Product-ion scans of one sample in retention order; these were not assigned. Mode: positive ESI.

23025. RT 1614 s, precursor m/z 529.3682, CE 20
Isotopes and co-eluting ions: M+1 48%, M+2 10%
77.9674,18;144.0398,18;147.0757,86;159.9309,18;172.8818,100;222.8753,67;314.2735,18;343.3597,18;387.9335,18;398.4110,18;405.2668,18;441.2942,18;511.5108,18

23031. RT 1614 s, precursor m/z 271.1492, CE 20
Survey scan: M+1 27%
55.9345,39;57.0686,81;73.0164,16;118.9204,16;132.9023,77;139.1140,16;160.9044,100;188.8218,16;211.8779,16;216.8715,16;249.0308,16;254.2383,56

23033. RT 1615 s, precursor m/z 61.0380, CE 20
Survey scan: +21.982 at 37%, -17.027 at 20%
43.9834,100

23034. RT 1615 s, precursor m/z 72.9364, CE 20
48.5056,20;55.9334,70;56.2913,20;56.8208,20;58.1939,20;72.9350,100

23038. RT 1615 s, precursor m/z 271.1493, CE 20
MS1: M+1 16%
73.0271,84;77.0364,50;131.9852,88;132.9010,74;137.8305,16;155.1667,16;159.0377,22;159.1259,34;176.1065,16;199.1866,16;203.1949,16;224.8267,16;246.8457,100;248.8734,24

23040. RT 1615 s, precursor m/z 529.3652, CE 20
68.9711,16;89.0494,17;103.0514,53;137.0051,16;151.1308,16;184.9884,16;186.0374,16;193.8525,36;251.7367,16;259.8609,17;308.3059,16;334.0088,45;403.2248,100;529.3659,59

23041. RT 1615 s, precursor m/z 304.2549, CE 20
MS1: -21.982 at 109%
114.9823,100;165.9900,30;219.1876,30;219.8769,30;236.9918,30;244.2865,30;276.1620,30;301.8055,30

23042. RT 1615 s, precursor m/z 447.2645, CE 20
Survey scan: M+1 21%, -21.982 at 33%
82.8833,45;141.8150,45;246.1719,45;251.2955,45;284.0746,45;292.9011,60;310.9610,45;311.8485,45;375.8751,45;385.6677,45;387.6859,45;421.8353,45;428.2804,45;447.2623,100

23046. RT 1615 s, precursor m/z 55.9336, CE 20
40.2762,7;44.0587,7;51.9266,7;55.9326,100

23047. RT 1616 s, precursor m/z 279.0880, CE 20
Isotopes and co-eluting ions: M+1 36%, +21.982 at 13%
55.9325,82;56.9417,50;106.9651,37;114.9835,28;117.9322,32;118.9416,59;131.0305,28;135.0786,32;135.9430,100;146.9442,38;166.9915,38;178.9946,43;204.9885,29;279.0905,29

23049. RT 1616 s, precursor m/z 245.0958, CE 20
64.0108,14;77.0774,100;148.0513,14;157.8151,14;169.8147,14;191.1267,14;215.9974,14;217.0845,14;245.0981,56

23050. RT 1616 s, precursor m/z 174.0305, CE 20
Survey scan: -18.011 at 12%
43.0287,95;48.0055,15;71.9523,100;157.9771,15

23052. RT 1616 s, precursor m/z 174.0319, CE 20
71.9513,62;92.9776,24;115.9415,100;126.0180,21;133.1326,21;145.1284,21;151.0651,21

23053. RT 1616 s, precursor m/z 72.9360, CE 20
55.2000,14;55.2677,14;63.9605,14;66.2431,14;69.1016,14;72.9359,100

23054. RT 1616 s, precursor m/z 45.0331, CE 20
40.5590,100

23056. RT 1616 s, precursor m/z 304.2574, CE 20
40.0462,35;55.9342,100;80.0237,35;86.1195,35;134.1702,35;189.1848,35;190.2239,35;194.9570,35;205.7909,35;211.1464,35;233.9674,35;239.0286,35;297.1924,35

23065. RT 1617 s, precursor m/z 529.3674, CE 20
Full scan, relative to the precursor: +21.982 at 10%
57.0105,17;59.9600,17;73.0658,100;110.1516,17;121.0625,59;122.0742,17;151.1733,17;177.1303,52;178.8831,17;224.0288,83;315.1800,78;411.2299,59;441.3136,56;468.1672,69

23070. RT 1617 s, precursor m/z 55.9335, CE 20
43.3273,23;44.2739,23;45.2550,23;53.7085,23;55.9322,100

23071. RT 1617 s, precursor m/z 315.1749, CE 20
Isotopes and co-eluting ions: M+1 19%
52.9395,13;53.0370,79;58.0372,100;59.9722,13;85.0129,84;116.0177,13;170.0482,13;182.1265,13;194.9909,18;222.7763,13;256.8345,13;282.1493,13;292.8730,13

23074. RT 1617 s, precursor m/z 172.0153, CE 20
43.9962,20;68.9813,48;90.0473,20;163.0430,100

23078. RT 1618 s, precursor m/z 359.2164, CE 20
141.0519,89;163.9190,60;212.8903,20;254.2968,20;272.1025,20;313.7387,20;315.9201,100;353.3628,20

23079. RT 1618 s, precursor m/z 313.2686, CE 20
57.0732,100;57.9160,17;83.0665,17;134.8209,17;142.8952,17;148.8479,17;160.8625,17;164.9042,74;190.0678,17;192.0317,17;257.8582,17;262.8694,17;310.1525,57;313.2657,57

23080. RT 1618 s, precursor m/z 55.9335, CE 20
44.8215,38;55.9345,100

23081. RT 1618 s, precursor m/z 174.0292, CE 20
40.9692,44;82.1109,19;104.9495,100;123.1288,19;154.9945,19

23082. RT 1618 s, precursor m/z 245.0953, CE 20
43.0535,58;44.9647,12;57.0581,21;57.0651,12;76.9355,12;123.9569,12;148.1584,12;161.1297,12;164.1121,12;172.2195,12;190.0738,54;233.1267,12;245.0950,100

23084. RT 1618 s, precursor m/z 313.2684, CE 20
45.0436,83;61.0384,100;66.9408,15;86.0845,15;91.0190,51;92.1052,15;146.1659,15;166.9329,15;175.7896,15;189.0832,15;196.9152,42;255.9406,64;298.2131,27;313.2654,93

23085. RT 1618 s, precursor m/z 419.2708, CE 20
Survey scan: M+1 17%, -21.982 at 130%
53.0562,18;89.8728,18;136.9315,18;174.9316,69;206.8158,73;219.1131,18;245.0191,18;261.2411,18;312.9542,18;330.9849,18;407.2372,18;419.2670,100

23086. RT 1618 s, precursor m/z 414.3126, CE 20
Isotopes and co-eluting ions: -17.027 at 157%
56.9632,59;57.0674,100;61.0397,65;73.0270,86;133.0870,52;165.0859,79;204.8996,48;210.1180,28;243.8985,62;292.9561,46;331.2104,34;345.2664,52;353.2591,44;358.9033,48

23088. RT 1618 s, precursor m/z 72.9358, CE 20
45.1008,16;48.9180,16;57.9340,100;60.4698,16;63.5025,16;65.4905,16

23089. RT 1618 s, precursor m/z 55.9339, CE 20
43.3460,14;53.3405,14;54.3462,14;55.9338,100

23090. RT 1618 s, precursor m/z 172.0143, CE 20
56.4955,90;59.6124,90;68.2083,100;97.6481,90;149.8775,90;166.3952,90;166.7035,90

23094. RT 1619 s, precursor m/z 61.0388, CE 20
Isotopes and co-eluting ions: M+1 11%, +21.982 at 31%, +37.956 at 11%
51.2313,100

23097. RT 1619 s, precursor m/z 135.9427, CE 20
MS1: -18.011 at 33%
93.9074,100;106.1245,100;109.0229,100;116.8487,100

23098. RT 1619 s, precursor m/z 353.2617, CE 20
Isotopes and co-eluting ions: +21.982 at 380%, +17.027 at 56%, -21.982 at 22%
45.0331,100;57.0677,21;83.0207,4;102.9093,4;120.0543,4;120.9065,4;121.0624,18;125.8787,4;143.9643,4;159.0020,4;166.8335,4;191.1224,4;207.2364,4;320.1969,15

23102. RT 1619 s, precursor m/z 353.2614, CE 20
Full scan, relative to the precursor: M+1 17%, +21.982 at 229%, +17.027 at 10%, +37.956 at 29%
45.0352,68;46.0674,100;56.9726,14;57.0677,83;58.0692,14;61.0381,68;136.0977,14;147.9406,86;160.1457,14;160.1974,14;168.0700,14;232.8982,49;240.8694,25;250.7999,14

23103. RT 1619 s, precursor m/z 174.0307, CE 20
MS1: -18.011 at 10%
42.5364,19;44.3178,19;44.6533,19;52.2169,19;54.4099,19;55.9383,100;59.2429,19;78.4595,21;95.0195,19;95.5596,19;101.1455,19

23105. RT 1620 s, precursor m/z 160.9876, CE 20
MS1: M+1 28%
41.0411,100;59.9369,20;61.0382,33;105.1327,20

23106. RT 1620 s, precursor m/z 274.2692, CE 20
57.9489,44;94.1025,22;98.9338,100;122.8917,22;164.9968,83;194.1108,22;215.7942,22;232.2779,22;241.9584,22;271.1078,22;274.2724,83

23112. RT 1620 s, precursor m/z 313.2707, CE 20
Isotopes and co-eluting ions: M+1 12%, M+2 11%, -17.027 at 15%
44.0547,79;57.0698,89;67.0515,100;121.0671,56;189.9465,14;216.8853,14;219.2300,71;219.7837,14;228.9630,70;233.8712,14;281.7271,14;291.2398,14;310.2574,14

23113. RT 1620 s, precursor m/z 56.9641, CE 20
46.6325,37;55.1159,37;56.9641,100

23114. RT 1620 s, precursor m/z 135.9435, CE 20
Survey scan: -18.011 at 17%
55.0182,100;73.0728,25;75.0121,25;96.1104,25

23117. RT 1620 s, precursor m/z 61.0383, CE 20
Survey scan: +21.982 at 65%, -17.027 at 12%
43.3522,100;49.4493,100;50.0591,100;55.1066,100;55.8676,100

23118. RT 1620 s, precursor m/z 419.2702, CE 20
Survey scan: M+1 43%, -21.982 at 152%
78.9028,12;80.1137,12;155.0121,12;179.0008,12;203.0404,12;203.9097,45;216.8622,12;225.1803,12;245.9204,12;291.9269,12;301.2570,12;304.6903,12;354.8295,38;419.2684,100

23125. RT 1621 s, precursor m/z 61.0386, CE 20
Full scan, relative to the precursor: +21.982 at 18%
52.9795,100

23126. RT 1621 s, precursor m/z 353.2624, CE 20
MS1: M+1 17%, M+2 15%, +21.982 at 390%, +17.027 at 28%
72.9361,100;81.8790,15;87.0672,15;119.8443,15;174.8136,15;205.7909,15;209.1959,15;215.9240,46;251.1784,15;256.0446,43;286.9161,15;309.1841,15;311.0358,15;335.7774,15

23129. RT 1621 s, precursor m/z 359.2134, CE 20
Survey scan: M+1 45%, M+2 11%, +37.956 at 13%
68.0967,16;82.0284,16;116.0583,16;181.2008,16;216.9594,16;284.3501,16;286.9507,16;301.0685,100;327.7673,16;328.2455,16

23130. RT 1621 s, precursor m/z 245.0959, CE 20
50.9459,26;93.9531,26;102.9237,26;182.9016,100;221.2448,26

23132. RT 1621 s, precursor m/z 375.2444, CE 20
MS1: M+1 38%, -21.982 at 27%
44.0504,3;57.9136,3;113.9850,3;208.0858,3;212.8146,3;232.7956,3;241.9366,12;248.1783,3;308.7974,3;324.8827,3;355.0133,3;375.2436,100

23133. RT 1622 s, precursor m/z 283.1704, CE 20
43.0538,30;45.0331,100;46.0352,15;46.6636,3;55.0551,17;55.9322,13;57.0686,14;107.0850,12;148.1148,18;162.9725,16;165.9717,14;203.9459,12;205.1016,12;205.8770,9

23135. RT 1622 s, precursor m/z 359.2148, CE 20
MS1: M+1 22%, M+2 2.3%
61.0383,100;127.1090,12;149.9042,65;164.9750,12;186.8529,12;281.8115,12;324.8317,12;347.7305,12;359.2154,66

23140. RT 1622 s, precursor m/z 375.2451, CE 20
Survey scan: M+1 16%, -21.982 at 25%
151.0072,4;170.0544,4;182.9318,26;183.8231,4;230.1175,4;260.1042,4;262.1717,4;266.0798,4;283.0794,4;356.8846,21;375.2437,100

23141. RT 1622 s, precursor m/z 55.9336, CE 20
47.3479,100;49.6031,100

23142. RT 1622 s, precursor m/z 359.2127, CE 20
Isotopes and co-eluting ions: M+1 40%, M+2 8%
52.9830,20;76.8969,20;129.0014,20;130.9766,100;135.8705,20;147.9996,20;209.9969,20;242.1980,20;245.8889,96;269.2761,20;295.0503,20;318.8119,20;343.9745,20

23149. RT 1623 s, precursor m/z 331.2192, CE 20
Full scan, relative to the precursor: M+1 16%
55.0563,90;55.9335,54;59.0241,17;63.0786,17;64.9016,17;67.0538,100;90.9576,85;97.0527,17;147.1080,17;149.9029,48;150.9276,71;209.9535,71;209.9598,81;331.2188,67

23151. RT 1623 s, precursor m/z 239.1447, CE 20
44.0587,56;44.4959,7;45.0329,100;61.6488,7;62.1335,7;82.1394,7;90.6703,7;98.1333,7;110.7198,7;114.9569,29;122.2340,7;128.0285,7;146.9728,43;148.9688,16

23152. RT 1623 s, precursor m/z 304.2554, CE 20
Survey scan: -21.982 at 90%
61.0380,87;107.9359,19;117.9762,19;148.9855,77;163.9814,100;184.9601,60;198.7742,19;202.9284,19;213.0005,49;227.2037,19;232.2588,19;233.7366,19;237.8756,64;250.9393,19

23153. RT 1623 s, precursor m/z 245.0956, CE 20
58.0788,20;95.9872,20;96.0981,20;100.9433,20;154.8439,20;163.8183,20;171.1136,20;234.0154,20;245.0979,100

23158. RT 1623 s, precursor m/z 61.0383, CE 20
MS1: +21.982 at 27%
49.3057,100;51.3393,100;55.0063,100;58.2226,100;58.9541,100

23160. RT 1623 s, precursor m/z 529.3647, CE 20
47.9032,21;90.9099,21;96.8917,21;115.9534,100;132.9187,21;133.0838,95;134.1247,21;168.8697,21;190.1848,21;218.2207,21;228.8366,21;257.3007,21;315.1728,55;426.9028,93

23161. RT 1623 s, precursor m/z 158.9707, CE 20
44.0117,67;56.9430,100;70.9572,37;82.5031,9;82.6588,9;89.0879,9;92.3633,11;112.7400,19;120.8927,9;121.0158,40;149.0052,9

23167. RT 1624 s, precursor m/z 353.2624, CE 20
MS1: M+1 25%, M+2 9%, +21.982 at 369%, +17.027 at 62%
61.0395,100;80.9470,41;81.0165,13;120.1094,13;168.2005,13;209.1120,55;246.0067,13;253.0051,13;269.9371,37;306.0196,13;316.3443,13;326.9198,18;332.3646,13;346.3484,13

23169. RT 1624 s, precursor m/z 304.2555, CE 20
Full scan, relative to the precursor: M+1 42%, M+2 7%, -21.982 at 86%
77.0403,24;117.0663,24;123.9459,100;131.8743,32;143.1207,24;175.9709,24;195.1152,97;289.0980,24;298.2555,24

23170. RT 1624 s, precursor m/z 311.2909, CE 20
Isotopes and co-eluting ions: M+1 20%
45.0322,100;62.8953,16;108.0372,16;140.9740,16;198.2007,16;213.0508,16;216.0852,16;241.8878,66

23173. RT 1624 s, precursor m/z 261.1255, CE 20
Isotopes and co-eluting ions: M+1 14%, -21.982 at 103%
55.9335,37;159.9664,24;170.9677,9;193.8897,9;261.1277,100

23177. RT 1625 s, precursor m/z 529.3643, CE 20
68.9619,16;89.0596,100;91.8836,16;111.1137,16;126.9956,16;133.0820,85;134.0519,16;196.1658,16;243.9111,82;249.7655,16;307.3077,16;315.1907,38;359.8986,16;372.8341,16

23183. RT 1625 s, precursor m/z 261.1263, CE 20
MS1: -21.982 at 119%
41.0531,66;43.0183,55;56.9404,64;100.1364,16;116.9730,100;136.1821,16;173.9706,73;176.9776,61;179.1144,16;208.8460,16;217.0076,75;235.9211,16;258.7473,16;261.1248,61

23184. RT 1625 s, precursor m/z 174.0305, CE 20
54.0199,50;55.9312,100;134.1101,50;138.0520,50

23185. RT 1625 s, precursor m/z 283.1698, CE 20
42.0733,7;45.0327,100;48.8126,7;51.8383,7;54.8129,7;55.0564,33;58.3378,7;70.1785,7;74.4659,7;81.7851,7;83.9974,7;114.1258,53;177.0882,17;212.1933,33

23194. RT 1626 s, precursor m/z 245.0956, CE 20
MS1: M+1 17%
43.0535,70;79.9042,12;91.9680,12;115.9549,55;148.9131,12;161.8648,12;212.2486,12;245.0955,100

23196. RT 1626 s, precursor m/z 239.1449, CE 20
45.0330,100;45.5749,7;53.4025,5;56.0934,5;60.9854,33;63.7621,5;67.3426,5;69.0977,5;71.1085,5;89.0580,21;90.9456,24;130.6885,6;131.3415,7;204.9287,21

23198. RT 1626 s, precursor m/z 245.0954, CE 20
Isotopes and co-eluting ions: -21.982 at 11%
57.0660,100;141.0823,13;160.1457,13;163.9108,13;168.8781,67;189.1848,13;190.2065,13;232.1390,13;245.0984,52

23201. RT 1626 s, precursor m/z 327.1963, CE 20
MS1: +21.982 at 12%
45.0333,100;79.9576,5;87.0086,5;121.9457,5;133.0855,5;176.9421,27;177.0042,21;180.9068,5;183.0968,24;194.0582,5;197.9707,5;205.9017,13;243.9943,5;303.2921,27

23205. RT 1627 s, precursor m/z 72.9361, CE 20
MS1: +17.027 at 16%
44.4854,9;50.1926,9;50.6681,9;51.0514,9;52.6084,9;58.2994,9;63.6090,9;69.6187,9;72.9355,100

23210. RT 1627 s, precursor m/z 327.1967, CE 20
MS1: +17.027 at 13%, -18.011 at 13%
45.0332,100;53.9381,53;57.9160,15;57.9663,15;72.9372,63;110.0955,15;130.9059,81;137.0639,15;148.9168,44;158.9107,53;163.9752,18;168.9211,94;220.8873,40;267.1146,32

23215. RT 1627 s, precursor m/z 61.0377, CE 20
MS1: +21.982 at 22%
45.4763,100;47.1696,100;50.7140,100;51.9526,100;54.6455,100

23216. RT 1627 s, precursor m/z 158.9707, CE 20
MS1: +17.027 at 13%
46.2287,8;52.2079,8;56.9415,100;57.1923,8;57.3386,13;65.4803,8;73.0298,8;74.9768,8;88.5281,8;96.5949,8;98.2984,8;113.2629,8;121.2386,8

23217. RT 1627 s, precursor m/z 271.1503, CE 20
57.0105,11;58.9541,11;71.9286,54;94.9475,11;150.8180,11;167.9910,100;168.9230,29;185.9253,29;186.0286,50;194.9855,40;210.1810,31;212.9981,11;254.2421,33;261.2360,11

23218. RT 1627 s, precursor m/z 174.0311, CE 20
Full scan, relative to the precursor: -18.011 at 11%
45.0325,100;53.9412,62;103.1406,17;104.1359,17;123.0591,17;146.8641,17;161.0380,17

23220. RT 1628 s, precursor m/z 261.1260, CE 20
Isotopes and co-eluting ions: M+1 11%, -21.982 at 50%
71.9779,20;117.1394,20;143.0007,100;143.0154,20;144.1643,20;152.8282,20;164.9303,54;178.0054,20;232.8148,20;259.1520,20;261.1270,54

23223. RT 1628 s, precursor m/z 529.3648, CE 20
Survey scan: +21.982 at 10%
45.0322,67;54.0130,17;65.0511,17;80.0799,17;84.9218,17;140.9609,17;150.1393,17;191.9449,35;209.1117,96;291.2236,100;299.1845,74;304.9586,78;353.8656,70;403.2289,54

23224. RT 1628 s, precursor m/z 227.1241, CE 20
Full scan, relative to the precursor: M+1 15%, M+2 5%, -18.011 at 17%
41.9806,82;68.0337,100;71.0833,91;106.1083,82;111.8472,82;142.8351,82;162.0608,82;182.7868,82;216.0321,82

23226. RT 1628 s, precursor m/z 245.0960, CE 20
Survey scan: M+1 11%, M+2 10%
41.0381,100;57.0533,17;60.9891,11;96.9629,11;103.9595,11;117.8720,11;140.9819,60;144.9879,65;163.1671,11;185.1017,11;224.1131,11;233.8135,11;240.8643,11

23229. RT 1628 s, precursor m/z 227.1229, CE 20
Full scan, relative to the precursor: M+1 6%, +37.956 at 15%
46.0644,70;53.0377,59;60.9854,63;83.9974,12;104.0555,100;211.2446,12

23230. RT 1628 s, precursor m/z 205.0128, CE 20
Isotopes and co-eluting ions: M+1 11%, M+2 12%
58.9372,20;62.9015,20;75.0013,20;94.0308,20;99.9478,20;144.9922,100;183.0100,20;185.2237,20

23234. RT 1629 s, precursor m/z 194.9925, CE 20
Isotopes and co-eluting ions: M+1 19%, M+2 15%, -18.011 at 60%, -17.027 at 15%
74.0650,15;116.9284,100;135.0436,70;138.1702,15;149.1126,15;169.1313,15

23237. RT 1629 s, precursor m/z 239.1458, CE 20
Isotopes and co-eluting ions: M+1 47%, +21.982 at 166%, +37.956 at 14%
45.0318,100;52.9098,14;55.9334,45;74.9396,97;104.9104,15;111.1038,14;132.1588,14;140.9124,14;141.8150,14;143.1207,14;153.0459,14;159.1924,14;180.8772,14;181.1606,14

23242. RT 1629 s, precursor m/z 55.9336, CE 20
42.0601,16;46.2276,16;55.9335,100

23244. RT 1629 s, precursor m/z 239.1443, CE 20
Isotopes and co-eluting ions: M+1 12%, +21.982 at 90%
45.0338,100;45.9801,9;46.0357,41;51.9062,9;62.9873,60;79.0900,9;89.0612,45;95.9533,9;97.9964,9;122.0568,9;130.9745,40;133.0166,9;159.0178,48;205.1420,9

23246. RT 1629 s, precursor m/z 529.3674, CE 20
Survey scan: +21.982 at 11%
45.0321,62;74.0758,22;91.8715,22;100.9386,22;164.8418,22;173.2109,22;197.9132,22;206.9469,22;207.9611,22;247.7774,22;265.1193,22;373.9397,100;469.7062,25;485.3462,67

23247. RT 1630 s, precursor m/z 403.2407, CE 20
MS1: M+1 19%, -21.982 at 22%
61.0382,100;118.8724,15;129.8597,15;150.9879,15;196.8841,15;209.0459,15;261.7977,15;273.7435,15;290.2375,15;308.9685,42;323.0325,15;338.6925,15;356.1277,15;403.2381,42

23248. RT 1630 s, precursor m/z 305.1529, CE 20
46.0643,100;66.9820,16;86.0189,16;99.8880,16;115.1407,16;168.8534,16;202.1053,16;227.8818,86;241.8166,16;257.1973,16

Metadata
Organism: Homo sapiens
Mass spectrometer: Bruker TIMS tof MS
Study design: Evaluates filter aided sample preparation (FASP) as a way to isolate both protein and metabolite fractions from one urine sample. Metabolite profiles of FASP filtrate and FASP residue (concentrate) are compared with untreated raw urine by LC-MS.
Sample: extract: untreated raw urine; material: urine; chromatography: Reversed phase; Bruker Intensity Solo 1.8 C18-2 (2.1 × 100 mm 1.8 μm 90 Å); sample source: Urine
Project: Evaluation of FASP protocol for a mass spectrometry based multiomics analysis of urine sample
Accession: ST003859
